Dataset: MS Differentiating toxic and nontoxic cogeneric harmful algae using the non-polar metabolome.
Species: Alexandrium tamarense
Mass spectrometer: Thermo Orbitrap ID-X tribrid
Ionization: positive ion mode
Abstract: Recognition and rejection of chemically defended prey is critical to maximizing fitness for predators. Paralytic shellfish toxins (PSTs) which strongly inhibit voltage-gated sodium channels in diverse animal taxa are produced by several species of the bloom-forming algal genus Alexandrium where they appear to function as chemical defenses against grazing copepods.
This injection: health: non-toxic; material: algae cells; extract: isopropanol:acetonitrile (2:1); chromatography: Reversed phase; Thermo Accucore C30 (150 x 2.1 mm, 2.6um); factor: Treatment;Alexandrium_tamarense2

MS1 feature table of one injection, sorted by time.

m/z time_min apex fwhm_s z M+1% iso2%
864.802 8.48 9.1e5 5 1 73 -
1044.895 8.48 7.6e5 7 - - -
1780.542 8.48 5.8e5 7 1 77 -
1024.833 8.49 4.0e6 4 1 78 36
852.792 8.49 1.4e6 4 1 44 -
1268.979 8.49 1.1e6 12 - - -
1213.032 8.49 8.2e5 5 1 74 -
1942.522 8.49 7.5e5 4 1 168 -
895.698 8.49 6.0e5 5 1 75 -
851.789 8.49 4.1e6 4 1 12 15
1140.917 8.49 2.7e6 27 - - -
1606.415 8.49 2.2e6 4 1 88 63
523.472 8.49 1.9e6 5 1 39 -
916.796 8.49 1.9e6 5 1 68 -
879.820 8.49 1.9e6 5 - - -
1219.967 8.49 1.5e6 12 1 54 -
173.448 8.49 1.4e6 9 - - -
1575.444 8.49 1.4e6 3 1 122 60
1119.936 8.49 1.3e6 3 - - -
551.503 8.49 6.2e5 6 - - -
880.833 8.50 5.3e6 4 1 74 25
801.695 8.50 2.9e6 5 1 51 -
978.885 8.50 1.3e6 5 1 74 -
1280.958 8.50 8.9e5 4 1 87 45
1713.527 8.50 8.1e5 5 1 152 98
928.869 8.50 6.9e5 4 - - -
858.791 8.51 3.1e6 4 1 65 23
173.449 8.51 1.2e6 7 - - -
992.900 8.51 6.2e5 4 1 86 42
900.801 8.52 5.1e6 3 1 68 -
1684.462 8.52 1.4e6 5 1 115 77
906.791 8.52 1.0e6 4 1 55 -
1170.954 8.52 6.5e5 4 - - -
952.869 8.53 8.6e5 5 1 56 -
1766.562 8.53 8.3e5 4 - - -
1068.916 8.53 7.0e5 4 1 57 -
915.813 8.53 6.3e5 3 - - -
1705.522 8.54 4.1e6 4 1 127 91
902.817 8.54 3.9e6 4 1 65 20
1731.537 8.54 3.5e6 3 1 141 86
